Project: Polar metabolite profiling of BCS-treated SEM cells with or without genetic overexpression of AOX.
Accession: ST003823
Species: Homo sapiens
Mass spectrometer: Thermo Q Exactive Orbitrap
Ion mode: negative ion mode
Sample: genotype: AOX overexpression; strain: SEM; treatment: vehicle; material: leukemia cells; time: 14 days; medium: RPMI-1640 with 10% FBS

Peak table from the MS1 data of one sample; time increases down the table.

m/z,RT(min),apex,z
132.868,8.17,1.1e5,-
116.983,8.17,1.0e5,-
338.078,8.17,1.0e5,-
161.026,8.17,9.0e4,-
354.068,8.17,7.9e4,-
325.058,8.17,6.0e4,-
244.985,8.17,6.0e4,-
418.996,8.17,5.4e4,-
366.057,8.17,5.1e4,-
507.011,8.19,6.3e4,-
112.988,8.19,9.9e5,-
177.040,8.19,5.6e5,-
71.014,8.19,5.1e5,-
342.980,8.19,2.0e5,-
271.067,8.19,1.5e5,-
262.062,8.19,1.4e5,-
364.057,8.19,1.3e5,-
269.014,8.19,9.8e4,-
293.069,8.19,9.8e4,-
310.050,8.19,8.4e4,-
438.968,8.19,8.3e4,-
185.987,8.19,8.0e4,-
321.064,8.19,7.5e4,-
431.057,8.19,6.8e4,-
297.883,8.19,5.9e4,-
247.027,8.19,5.1e4,-
235.046,8.19,5.0e4,-
229.145,8.19,5.0e4,-
380.066,8.21,6.9e5,-
379.068,8.21,1.6e5,-
279.085,8.21,7.8e4,-
664.987,8.21,6.7e4,-
279.079,8.21,6.1e4,-
808.122,8.22,2.2e5,-
352.056,8.22,1.9e5,-
350.054,8.22,1.7e5,-
403.556,8.22,1.4e5,-
211.986,8.22,1.4e5,-
303.002,8.22,1.2e5,-
343.052,8.22,1.2e5,-
589.031,8.22,1.1e5,-
389.066,8.22,9.9e4,-
227.086,8.22,9.1e4,-
118.014,8.22,8.8e4,-
305.032,8.22,7.8e4,-
243.009,8.22,6.9e4,-
338.973,8.22,6.8e4,-
449.075,8.22,6.7e4,-
269.248,8.22,6.5e4,-
563.047,8.22,5.8e4,-
369.068,8.22,5.6e4,-
464.851,8.22,4.9e4,-
567.050,8.24,2.2e5,1
643.005,8.24,7.4e4,-
353.053,8.24,7.6e5,1
244.023,8.24,5.0e5,-
239.003,8.24,3.8e5,-
155.000,8.24,2.6e5,-
185.969,8.24,2.2e5,-
319.995,8.24,1.7e5,-
133.014,8.24,1.4e5,-
229.958,8.24,1.3e5,-
349.058,8.24,1.0e5,-
325.095,8.24,9.7e4,-
476.027,8.24,6.8e4,-
593.959,8.24,6.8e4,-
345.067,8.24,6.0e4,-
660.979,8.24,5.4e4,-
259.022,8.24,5.3e4,-
281.051,8.26,3.7e5,-
241.012,8.26,1.9e5,-
305.051,8.26,7.8e4,-
315.057,8.26,5.7e4,-
309.046,8.27,8.6e5,-
257.981,8.27,3.7e5,-
124.988,8.27,3.2e5,-
323.043,8.27,2.4e5,-
352.070,8.27,2.4e5,-
152.996,8.27,2.2e5,-
217.048,8.27,1.8e5,-
246.020,8.27,1.6e5,-
351.038,8.27,1.4e5,-
334.058,8.27,1.3e5,-
513.024,8.27,1.2e5,-
260.992,8.27,1.2e5,-
238.007,8.27,1.1e5,-
641.017,8.27,9.3e4,-
319.048,8.27,9.0e4,-
242.007,8.27,8.0e4,-
293.997,8.27,8.0e4,-
223.996,8.27,7.8e4,-
322.046,8.27,7.7e4,-
407.004,8.27,6.4e4,-
331.048,8.27,5.5e4,-
306.986,8.29,5.5e5,-
364.991,8.29,5.5e5,-
112.988,8.29,1.2e6,-
249.025,8.29,9.5e5,1
289.037,8.29,5.1e5,1
317.032,8.29,2.8e5,-
